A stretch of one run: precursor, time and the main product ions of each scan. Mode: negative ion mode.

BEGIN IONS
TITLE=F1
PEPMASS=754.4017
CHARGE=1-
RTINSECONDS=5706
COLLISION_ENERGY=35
287.192 32
314.050 35
478.046 64
636.447 72
655.548 33
665.683 29
684.717 80
710.151 100
731.934 55
736.436 46
END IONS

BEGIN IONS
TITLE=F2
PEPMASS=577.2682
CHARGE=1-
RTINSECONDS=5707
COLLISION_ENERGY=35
207.004 5
224.977 100
225.909 4
277.190 13
299.077 72
300.300 3
493.064 9
513.188 6
520.595 6
559.679 5
END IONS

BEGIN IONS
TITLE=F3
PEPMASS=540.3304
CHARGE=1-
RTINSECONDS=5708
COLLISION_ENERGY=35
480.350 100
END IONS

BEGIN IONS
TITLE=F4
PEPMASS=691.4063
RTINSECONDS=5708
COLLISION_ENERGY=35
195.070 8
205.155 8
223.205 100
249.138 65
441.278 30
455.511 10
459.287 64
566.860 9
645.106 9
672.960 14
END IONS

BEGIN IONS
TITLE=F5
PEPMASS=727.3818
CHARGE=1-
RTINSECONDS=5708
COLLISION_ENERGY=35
279.291 45
602.816 45
623.586 39
641.528 62
655.101 33
681.412 41
684.768 100
691.483 100
695.465 98
710.360 76
END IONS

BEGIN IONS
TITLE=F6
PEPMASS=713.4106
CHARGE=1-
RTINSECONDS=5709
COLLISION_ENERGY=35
277.312 46
297.276 8
407.196 6
450.459 7
459.377 13
460.327 8
567.393 6
667.127 100
677.116 10
694.874 20
END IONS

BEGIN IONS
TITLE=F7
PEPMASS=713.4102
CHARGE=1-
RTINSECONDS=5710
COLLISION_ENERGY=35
277.258 32
407.166 8
459.197 13
475.408 10
513.124 18
613.607 10
667.188 100
667.842 8
695.411 25
697.743 10
END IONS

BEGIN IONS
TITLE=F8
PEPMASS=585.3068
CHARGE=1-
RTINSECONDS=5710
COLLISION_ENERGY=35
277.275 100
333.353 5
367.342 5
401.146 9
453.165 3
541.397 6
END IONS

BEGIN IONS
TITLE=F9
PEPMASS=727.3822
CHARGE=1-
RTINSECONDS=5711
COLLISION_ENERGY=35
376.379 33
413.041 26
461.536 39
581.145 51
682.754 45
683.900 70
691.322 62
692.328 100
711.088 23
718.679 32
END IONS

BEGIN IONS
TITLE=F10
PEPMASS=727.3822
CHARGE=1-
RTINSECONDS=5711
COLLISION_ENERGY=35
503.716 36
577.573 48
632.626 33
683.050 45
684.288 38
685.177 89
691.291 86
692.274 46
711.708 100
712.743 34
END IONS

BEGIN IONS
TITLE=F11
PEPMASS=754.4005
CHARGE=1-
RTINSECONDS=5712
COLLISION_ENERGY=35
312.259 35
419.087 33
495.655 42
550.682 47
599.050 29
670.118 26
683.493 34
708.150 45
710.566 100
739.935 23
END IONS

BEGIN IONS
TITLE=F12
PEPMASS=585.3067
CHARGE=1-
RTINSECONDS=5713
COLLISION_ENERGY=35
277.293 100
493.195 5
539.132 3
567.625 5
END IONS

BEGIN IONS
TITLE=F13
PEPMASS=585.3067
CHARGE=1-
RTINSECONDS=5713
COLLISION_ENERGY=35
277.262 100
278.318 57
293.046 6
374.295 6
403.177 5
490.102 8
515.651 6
567.499 4
568.583 8
569.557 12
END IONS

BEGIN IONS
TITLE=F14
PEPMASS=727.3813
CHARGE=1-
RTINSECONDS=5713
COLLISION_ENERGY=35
401.324 66
487.393 25
504.492 54
667.484 25
683.631 32
685.347 58
691.100 65
691.989 48
709.356 62
711.537 100
END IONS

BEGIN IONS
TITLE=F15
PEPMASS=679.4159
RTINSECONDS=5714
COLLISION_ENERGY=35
211.149 49
249.169 31
429.398 33
447.288 44
481.518 13
557.400 17
615.147 22
633.263 38
635.233 100
660.960 13
END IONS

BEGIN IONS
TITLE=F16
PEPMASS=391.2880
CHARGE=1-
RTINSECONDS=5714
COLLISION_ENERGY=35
309.371 3
327.401 11
337.258 9
345.229 100
372.731 13
374.252 7
375.354 11
END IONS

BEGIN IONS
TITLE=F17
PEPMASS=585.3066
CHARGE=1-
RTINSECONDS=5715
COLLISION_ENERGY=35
277.255 100
278.294 51
567.599 3
569.187 6
END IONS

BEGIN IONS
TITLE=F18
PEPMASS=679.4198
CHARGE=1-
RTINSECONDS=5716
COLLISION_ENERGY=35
211.107 71
249.303 44
429.301 53
447.323 23
539.483 26
575.253 18
615.401 38
633.057 42
635.335 100
661.209 14
END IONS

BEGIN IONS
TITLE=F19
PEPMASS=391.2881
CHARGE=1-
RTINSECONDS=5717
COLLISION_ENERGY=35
327.384 13
345.205 100
371.293 4
372.816 8
374.672 5
END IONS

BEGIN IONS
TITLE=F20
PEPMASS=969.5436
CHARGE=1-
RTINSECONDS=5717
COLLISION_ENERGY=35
402.848 42
451.492 27
493.320 31
762.545 41
844.903 80
855.527 54
919.691 44
951.326 100
952.865 18
964.376 34
END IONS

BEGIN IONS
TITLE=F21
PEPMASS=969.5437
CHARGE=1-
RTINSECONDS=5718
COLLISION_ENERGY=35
529.366 100
553.132 17
588.867 26
683.186 18
714.653 17
761.817 33
811.629 65
857.383 44
925.705 68
929.936 72
END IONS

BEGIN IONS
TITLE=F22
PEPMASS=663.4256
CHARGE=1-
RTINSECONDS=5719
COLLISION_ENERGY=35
325.184 10
467.133 13
541.639 26
559.360 17
599.564 21
617.314 100
621.392 9
626.876 12
644.753 20
648.753 19
END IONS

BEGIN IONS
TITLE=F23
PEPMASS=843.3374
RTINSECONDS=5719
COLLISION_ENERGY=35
307.370 36
351.210 30
443.296 100
487.078 61
545.248 20
587.340 44
635.444 55
653.275 44
667.370 85
799.126 46
END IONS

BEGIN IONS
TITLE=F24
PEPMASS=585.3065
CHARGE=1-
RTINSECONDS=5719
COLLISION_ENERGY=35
278.308 100
292.221 10
333.162 8
513.240 5
540.823 6
543.016 7
557.511 8
559.304 7
569.459 13
570.241 15
END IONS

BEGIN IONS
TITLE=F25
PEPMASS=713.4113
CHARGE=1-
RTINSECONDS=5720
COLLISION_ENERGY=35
277.236 17
331.947 9
389.065 8
460.414 11
496.458 9
653.130 11
666.994 46
668.062 100
670.404 14
695.956 20
END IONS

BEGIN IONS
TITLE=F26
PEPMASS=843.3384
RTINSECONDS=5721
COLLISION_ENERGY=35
307.153 23
443.327 69
487.381 47
587.271 41
635.448 19
653.352 14
667.325 100
783.509 12
798.951 16
801.515 46
END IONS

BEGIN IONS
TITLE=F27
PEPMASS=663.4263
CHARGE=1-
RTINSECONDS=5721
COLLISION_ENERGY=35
361.319 20
483.456 20
541.570 58
559.027 42
563.359 25
605.242 18
617.445 100
619.521 22
627.308 26
645.752 32
END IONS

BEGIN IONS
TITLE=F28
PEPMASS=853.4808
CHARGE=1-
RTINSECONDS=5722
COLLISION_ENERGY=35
343.280 31
635.293 31
780.883 32
807.215 100
809.905 97
816.927 34
823.724 40
834.754 42
835.547 75
837.664 55
END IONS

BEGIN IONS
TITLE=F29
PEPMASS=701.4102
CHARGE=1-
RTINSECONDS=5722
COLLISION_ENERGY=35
447.333 20
465.491 6
655.170 100
655.848 16
657.419 11
670.177 7
683.340 14
684.047 23
685.738 50
686.843 14
END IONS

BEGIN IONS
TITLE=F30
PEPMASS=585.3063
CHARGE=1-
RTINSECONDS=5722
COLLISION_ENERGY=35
277.227 100
278.250 81
279.318 23
486.521 3
527.231 5
533.347 8
542.964 4
568.992 19
569.801 6
END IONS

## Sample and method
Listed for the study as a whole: Petroselinum crispum, blank sample
Mass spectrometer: LTQ-FT (Thermo Fisher Scientific)
Sample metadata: tissue: shoot; cultivar: Paramount; treatment: cultivation shelf grown; organism: Petroselinum crispum
Title: LC-MS analysis of parsley
Accession: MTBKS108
